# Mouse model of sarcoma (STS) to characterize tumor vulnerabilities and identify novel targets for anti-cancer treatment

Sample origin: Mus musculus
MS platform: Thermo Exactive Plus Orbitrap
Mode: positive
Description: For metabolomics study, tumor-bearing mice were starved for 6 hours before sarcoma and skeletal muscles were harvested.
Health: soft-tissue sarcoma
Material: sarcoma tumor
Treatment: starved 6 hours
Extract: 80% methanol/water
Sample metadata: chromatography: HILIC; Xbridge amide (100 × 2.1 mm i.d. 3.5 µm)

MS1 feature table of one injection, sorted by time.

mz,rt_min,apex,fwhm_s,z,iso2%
79.021,1.42,1.0e5,52,-,-
273.168,1.44,5.6e4,20,-,-
345.205,1.44,5.6e4,20,-,-
329.231,1.44,4.7e4,22,1,-
376.219,1.44,3.9e4,20,-,-
413.267,1.44,3.5e4,20,-,-
257.136,1.44,2.7e4,18,-,-
363.273,1.44,2.4e4,18,-,-
343.210,1.44,2.1e4,18,-,-
231.100,1.44,2.1e4,18,-,-
491.293,1.47,2.0e5,7,1,-
788.617,1.47,1.2e5,18,1,14
760.586,1.47,7.2e4,21,1,26
813.686,1.47,7.0e4,18,1,19
243.102,1.47,5.4e4,10,1,-
536.351,1.47,4.4e4,7,1,-
786.602,1.47,3.4e4,18,1,-
335.166,1.47,3.0e4,10,-,-
437.304,1.47,2.4e4,18,-,-
373.122,1.47,2.0e4,11,-,-
330.210,1.49,4.0e5,7,1,-
358.242,1.49,3.3e5,7,1,-
316.195,1.49,9.7e4,7,-,-
317.152,1.49,9.4e4,8,1,-
349.181,1.49,4.1e4,10,-,-
492.325,1.49,4.0e4,6,-,-
371.163,1.49,3.8e4,10,-,-
548.388,1.49,3.6e4,6,-,-
475.298,1.49,3.4e4,6,-,-
655.317,1.49,3.1e4,8,1,-
516.210,1.49,3.1e4,8,-,-
363.197,1.49,3.0e4,7,-,-
759.574,1.49,2.8e4,20,-,-
357.148,1.49,2.7e4,11,-,-
385.179,1.49,2.6e4,7,-,-
302.152,1.49,2.2e4,8,-,-
489.314,1.49,2.1e4,6,-,-
387.137,1.49,2.0e4,10,-,-
520.356,1.51,1.1e5,7,1,-
503.330,1.51,7.0e4,6,-,-
355.227,1.51,6.9e4,8,1,-
534.372,1.51,4.1e4,6,-,-
399.212,1.51,3.7e4,7,1,-
506.341,1.51,2.7e4,6,-,-
134.060,1.54,2.7e5,10,1,-
585.272,1.54,7.7e4,7,1,-
299.140,1.54,2.2e4,7,-,-
663.455,1.54,2.0e4,18,1,-
385.274,1.56,5.3e5,14,1,2
215.979,1.56,1.7e5,10,1,9
884.545,1.56,1.7e5,9,1,-
392.285,1.56,7.9e4,6,-,-
364.252,1.56,6.1e4,6,-,-
390.268,1.56,5.6e4,6,-,-
867.519,1.56,3.6e4,7,1,-
388.252,1.56,3.5e4,7,-,-
346.169,1.56,3.3e4,9,-,-
359.258,1.56,2.3e4,10,-,-
836.545,1.58,1.1e5,9,1,-
387.290,1.58,8.0e4,15,1,-
860.545,1.58,4.6e4,9,1,-
433.155,1.58,2.8e4,10,-,-
819.518,1.58,2.7e4,7,1,-
362.278,1.58,2.6e4,10,-,-
864.576,1.58,2.5e4,7,1,-
788.545,1.61,6.0e4,12,1,-
812.545,1.61,3.7e4,10,1,-
821.534,1.61,2.5e4,7,1,-
466.176,1.63,1.8e5,7,1,-
838.560,1.63,1.0e5,11,1,29
338.278,1.63,1.0e5,16,-,-
336.091,1.63,9.8e4,8,1,-
449.150,1.63,9.2e4,7,-,-
344.262,1.63,4.7e4,7,-,-
814.560,1.63,2.7e4,8,-,-
451.166,1.65,1.1e5,7,1,-
146.981,1.65,7.2e4,12,-,-
121.966,1.65,5.3e4,8,-,-
165.114,1.65,4.2e4,24,-,-
157.084,1.65,3.0e4,20,-,-
82.537,1.65,2.6e4,23,-,-
391.304,1.65,2.5e4,18,-,-
111.067,1.65,2.3e4,18,-,-
123.965,1.65,2.2e4,7,-,-
329.248,1.68,2.2e5,6,-,-
346.274,1.68,2.0e5,16,1,-
331.264,1.68,8.6e4,8,-,-
285.222,1.68,6.1e4,5,-,-
140.069,1.68,5.0e4,11,-,-
447.348,1.68,3.0e4,18,-,-
309.222,1.68,3.0e4,5,-,-
380.117,1.68,2.5e4,7,-,-
319.226,1.70,2.0e5,7,-,-
297.243,1.70,1.9e5,10,-,-
321.241,1.70,1.6e5,5,-,-
316.285,1.70,1.3e5,5,-,-
343.226,1.70,1.3e5,8,-,-
301.217,1.70,1.2e5,10,-,-
302.918,1.70,9.1e4,5,-,-
305.248,1.70,8.6e4,6,-,-
253.253,1.70,7.1e4,5,-,-
347.259,1.70,3.0e4,5,-,-
163.148,1.70,3.0e4,5,-,-
281.173,1.72,3.3e5,5,-,-
281.248,1.72,3.0e5,9,1,-
246.153,1.72,2.8e5,6,-,-
101.060,1.72,2.6e5,6,-,-
271.227,1.72,1.8e5,6,-,-
144.982,1.72,1.7e5,16,-,-
315.196,1.72,1.3e5,5,-,-
293.211,1.72,1.3e5,12,-,-
557.288,1.72,1.1e5,5,-,-
325.217,1.72,9.4e4,5,-,-
253.217,1.72,8.9e4,7,-,-
327.009,1.72,7.0e4,63,-,-
272.222,1.72,6.7e4,5,-,-
185.115,1.72,5.0e4,21,-,-
244.137,1.72,4.6e4,4,-,-
345.243,1.72,4.4e4,6,-,-
337.274,1.74,5.0e5,17,-,-
768.539,1.74,4.2e5,6,1,-
263.201,1.74,3.3e5,6,-,-
394.147,1.74,2.9e5,7,-,-
129.055,1.74,2.8e5,9,-,-
111.044,1.74,1.9e5,9,-,-
511.304,1.74,1.7e5,6,-,-
446.218,1.74,1.7e5,7,-,-
751.512,1.74,1.6e5,5,1,-
330.116,1.74,1.5e5,7,-,-
250.119,1.74,1.5e5,9,-,-
422.179,1.74,1.3e5,6,-,-
628.184,1.74,1.3e5,7,-,-
536.244,1.74,1.2e5,6,-,-
332.947,1.74,8.0e4,9,-,-
493.292,1.74,8.0e4,5,-,-
313.144,1.74,7.3e4,19,-,-
575.504,1.74,7.0e4,11,-,-
329.006,1.74,6.1e4,39,-,-
722.501,1.76,4.9e5,7,1,-
384.254,1.76,4.3e5,9,-,-
512.244,1.76,3.7e5,8,1,-
489.228,1.76,3.5e5,9,1,-
237.112,1.76,3.3e5,7,-,-
398.242,1.76,3.3e5,13,1,-
147.065,1.76,3.3e5,9,-,-
279.159,1.76,2.8e5,9,-,-
375.244,1.76,2.4e5,9,-,-
324.160,1.76,2.3e5,8,-,-
149.060,1.76,2.1e5,10,-,-
506.255,1.76,2.1e5,8,1,-
286.980,1.76,2.0e5,8,-,-
308.129,1.76,2.0e5,6,-,-
331.957,1.76,1.9e5,9,-,-
267.186,1.76,1.8e5,7,-,-
359.988,1.76,1.8e5,9,-,-
430.244,1.76,1.8e5,8,-,-
310.181,1.76,1.8e5,8,-,-
509.288,1.76,1.7e5,6,-,-
223.064,1.76,1.6e5,9,-,-
335.212,1.76,1.5e5,8,-,-
223.950,1.76,1.4e5,10,-,-
313.237,1.76,1.4e5,10,-,-
482.230,1.76,1.4e5,12,-,-
293.115,1.76,1.4e5,9,-,-
330.264,1.76,1.4e5,6,-,-
297.083,1.76,1.3e5,9,-,-
294.207,1.76,1.3e5,7,-,-
179.143,1.76,1.2e5,13,-,-
119.994,1.76,1.2e5,9,-,-
199.076,1.76,1.2e5,13,-,-
333.955,1.76,1.2e5,9,-,-
221.118,1.76,1.1e5,7,-,-
205.086,1.76,1.1e5,12,-,-
274.217,1.76,1.1e5,6,-,-
321.146,1.76,1.0e5,7,-,-
331.246,1.76,9.5e4,7,-,-
764.543,1.76,9.4e4,9,-,-
177.114,1.76,9.3e4,6,-,-
360.978,1.76,8.8e4,15,-,-
148.025,1.76,8.6e4,8,-,-
790.560,1.76,8.2e4,15,-,-
361.986,1.76,8.2e4,6,-,-
260.165,1.76,7.8e4,5,-,-
303.926,1.76,7.7e4,6,-,-
618.286,1.76,7.3e4,5,-,-
349.227,1.76,7.3e4,7,-,-
257.058,1.76,7.0e4,5,-,-
98.320,1.76,6.6e4,5,-,-
311.259,1.76,6.0e4,14,-,-
143.086,1.76,5.4e4,7,-,-
134.097,1.78,4.2e5,10,-,-
790.380,1.78,3.6e5,6,-,-
295.181,1.78,3.5e5,8,1,-
132.081,1.78,2.7e5,10,-,-
249.113,1.78,2.6e5,9,-,-
706.470,1.78,2.5e5,7,1,-
354.285,1.78,2.4e5,9,-,-
340.284,1.78,2.3e5,9,-,-
312.233,1.78,2.2e5,12,-,-
251.981,1.78,2.2e5,10,-,-
213.091,1.78,2.1e5,15,-,-
174.135,1.78,2.1e5,12,-,-
304.264,1.78,1.9e5,9,-,-
437.165,1.78,1.7e5,7,-,-
250.180,1.78,1.6e5,8,-,-
733.421,1.78,1.6e5,6,-,-
135.117,1.78,1.5e5,9,-,-
83.049,1.78,1.5e5,11,-,-
192.626,1.78,1.4e5,7,-,-
336.207,1.78,1.4e5,8,-,-
789.467,1.78,1.4e5,6,-,-
399.228,1.78,1.3e5,13,-,-
216.175,1.78,1.3e5,15,-,-
773.493,1.78,1.3e5,9,-,-
260.078,1.78,1.2e5,9,-,-
188.143,1.78,1.2e5,9,-,-
253.980,1.78,1.1e5,8,-,-
119.086,1.78,1.0e5,15,-,-
103.054,1.78,1.0e5,10,-,-
253.139,1.78,9.8e4,6,-,-
169.990,1.78,9.6e4,8,-,-
263.092,1.78,9.4e4,5,-,-
457.278,1.78,9.4e4,28,-,-
315.012,1.78,9.2e4,6,-,-
309.110,1.78,8.8e4,5,-,-
83.086,1.78,8.7e4,13,-,-
131.086,1.78,8.5e4,8,-,-
313.274,1.78,8.2e4,10,-,-
159.117,1.78,7.9e4,10,-,-
107.049,1.78,7.9e4,6,-,-
195.138,1.78,7.9e4,7,-,-
216.139,1.78,7.6e4,14,-,-
290.075,1.78,7.4e4,5,-,-
299.201,1.78,7.2e4,12,-,-
361.227,1.78,6.9e4,10,-,-
226.217,1.78,6.8e4,7,-,-
159.104,1.78,6.7e4,8,-,-
252.232,1.78,6.3e4,7,-,-
384.244,1.80,4.8e5,10,1,-
93.070,1.80,4.8e5,7,-,-
138.092,1.80,4.7e5,8,-,-
286.238,1.80,4.2e5,8,-,-
207.095,1.80,3.3e5,7,-,-
296.259,1.80,3.0e5,9,-,-
214.159,1.80,2.5e5,12,-,-
435.168,1.80,2.4e5,7,-,-
429.290,1.80,2.2e5,8,1,-
188.126,1.80,2.2e5,8,-,-
328.249,1.80,2.2e5,8,-,-
611.370,1.80,2.1e5,6,-,-
264.196,1.80,2.1e5,8,-,-
224.020,1.80,2.0e5,8,-,-
188.123,1.80,1.9e5,8,-,-
198.128,1.80,1.7e5,7,-,-
294.243,1.80,1.5e5,7,-,-
226.194,1.80,1.5e5,8,-,-
163.076,1.80,1.4e5,9,-,-
222.149,1.80,1.4e5,7,-,-
328.155,1.80,1.3e5,8,-,-
261.197,1.80,1.3e5,9,-,-
474.249,1.80,1.3e5,12,-,-
314.248,1.80,1.3e5,9,-,-
342.243,1.80,1.2e5,8,-,-
204.138,1.80,1.2e5,7,-,-
94.065,1.80,1.2e5,8,-,-
466.235,1.80,1.2e5,10,-,-
239.031,1.80,1.1e5,9,-,-
174.630,1.80,1.1e5,8,-,-
717.390,1.80,1.1e5,7,-,-
358.311,1.80,1.1e5,8,-,-
110.060,1.80,1.0e5,5,-,-
96.794,1.80,1.0e5,6,-,-
200.118,1.80,9.4e4,6,-,-
265.107,1.80,9.4e4,7,-,-
161.111,1.80,9.1e4,5,-,-
261.222,1.80,9.0e4,9,-,-
246.149,1.80,9.0e4,7,-,-
175.112,1.80,8.8e4,8,-,-
157.101,1.80,8.5e4,7,-,-
254.191,1.80,7.8e4,6,-,-
212.201,1.80,7.6e4,8,-,-
145.101,1.80,7.1e4,8,-,-
292.264,1.80,6.9e4,6,-,-
198.185,1.80,6.6e4,8,-,-
345.233,1.82,5.2e5,10,1,-
208.134,1.82,5.0e5,8,-,-
654.333,1.82,5.0e5,8,1,-
336.233,1.82,4.8e5,9,1,-
342.300,1.82,4.5e5,7,-,-
201.117,1.82,4.2e5,7,-,-
86.097,1.82,4.1e5,20,-,-
455.172,1.82,3.9e5,8,1,-
166.112,1.82,3.9e5,7,2,-
104.107,1.82,3.7e5,22,-,-
147.095,1.82,3.3e5,6,-,-
200.144,1.82,3.0e5,6,-,-
118.065,1.82,2.9e5,9,-,-
300.993,1.82,2.6e5,8,-,-
375.215,1.82,2.4e5,29,-,-
445.322,1.82,2.0e5,10,-,-
420.311,1.82,2.0e5,9,-,-
258.207,1.82,1.9e5,7,-,-
155.155,1.82,1.9e5,33,-,-
637.306,1.82,1.9e5,9,-,-
291.186,1.82,1.7e5,10,-,-
304.182,1.82,1.7e5,7,-,-
144.081,1.82,1.6e5,10,-,-
349.264,1.82,1.6e5,7,-,-
158.154,1.82,1.6e5,7,-,-
247.178,1.82,1.5e5,12,-,-
403.284,1.82,1.4e5,6,-,-
175.125,1.82,1.3e5,9,-,-
292.228,1.82,1.3e5,9,-,-
74.071,1.82,1.3e5,15,-,-
95.086,1.82,1.3e5,18,-,-
480.338,1.82,1.3e5,9,-,-
353.268,1.82,1.3e5,8,-,-
359.212,1.82,1.2e5,10,-,-
290.212,1.82,1.2e5,6,-,-
270.243,1.82,1.1e5,7,-,-
429.240,1.82,1.0e5,28,-,-
473.252,1.82,1.0e5,26,-,-
449.386,1.82,1.0e5,6,-,-
276.232,1.82,1.0e5,7,-,-
185.133,1.82,9.5e4,7,-,-
336.120,1.82,9.2e4,8,-,-
376.321,1.82,8.9e4,9,-,-
314.269,1.82,8.9e4,10,-,-
240.196,1.82,8.7e4,6,-,-
138.081,1.82,8.7e4,5,-,-
334.311,1.82,8.6e4,5,-,-
127.039,1.82,8.5e4,5,-,-
118.069,1.82,8.2e4,25,-,-
137.060,1.82,7.8e4,10,-,-
82.803,1.82,7.6e4,5,-,-
301.237,1.82,7.5e4,7,-,-
424.275,1.82,7.4e4,9,-,-
291.195,1.82,6.6e4,8,-,-
237.137,1.82,6.2e4,25,-,-
81.070,1.82,5.9e4,13,-,-
123.117,1.82,5.4e4,13,-,-
178.112,1.83,4.7e5,6,-,-
228.196,1.83,4.1e5,6,-,-
228.232,1.83,3.4e5,9,-,-
363.280,1.83,3.2e5,7,-,-
298.275,1.83,2.8e5,12,-,-
352.264,1.83,2.8e5,10,-,-
446.316,1.83,2.8e5,8,1,-
426.301,1.83,2.4e5,8,1,-
263.237,1.83,2.4e5,12,-,-
86.006,1.83,2.4e5,9,-,-
133.080,1.83,2.4e5,5,-,-
502.375,1.83,2.2e5,8,-,-
186.128,1.83,2.2e5,7,-,-
379.285,1.83,2.1e5,9,-,-
458.348,1.83,2.1e5,8,-,-
546.401,1.83,2.0e5,7,1,-
324.290,1.83,1.9e5,8,-,-
354.244,1.83,1.8e5,10,-,-
254.248,1.83,1.8e5,9,-,-
339.232,1.83,1.7e5,8,-,-
590.427,1.83,1.7e5,7,-,-
414.321,1.83,1.5e5,8,-,-
364.284,1.83,1.5e5,9,-,-
177.128,1.83,1.2e5,10,-,-
244.227,1.83,1.1e5,5,-,-
235.170,1.83,1.1e5,15,-,-
319.181,1.83,1.0e5,8,-,-
251.155,1.83,9.0e4,5,-,-
224.128,1.83,8.9e4,11,-,-
83.085,1.83,7.6e4,13,-,-
510.261,1.83,7.5e4,8,-,-
123.081,1.83,7.4e4,13,-,-
355.217,1.85,4.9e5,8,1,-
215.096,1.85,4.7e5,8,-,-
336.326,1.85,4.1e5,8,-,-
193.131,1.85,4.1e5,11,-,-
211.123,1.85,3.1e5,6,-,-
220.145,1.85,2.5e5,6,-,-
217.101,1.85,2.3e5,8,-,-
286.181,1.85,1.8e5,9,-,-
109.101,1.85,1.6e5,13,-,-
294.280,1.85,1.5e5,9,-,-
355.284,1.85,1.4e5,11,-,-
165.048,1.85,1.3e5,5,-,-
273.175,1.85,1.2e5,7,-,-
214.180,1.85,1.1e5,8,-,-
369.300,1.85,1.0e5,6,-,-
286.274,1.85,9.4e4,6,-,-
368.317,1.85,8.8e4,8,-,-
242.191,1.85,8.5e4,6,-,-
89.071,1.87,3.8e5,9,-,-
172.147,1.87,3.7e5,5,-,-
370.259,1.87,3.3e5,5,-,-
395.338,1.87,3.0e5,5,-,-
335.222,1.87,2.3e5,7,-,-
317.211,1.87,1.8e5,6,-,-
282.073,1.87,1.6e5,8,-,-
219.175,1.87,1.4e5,14,-,-
204.106,1.87,1.4e5,5,-,-
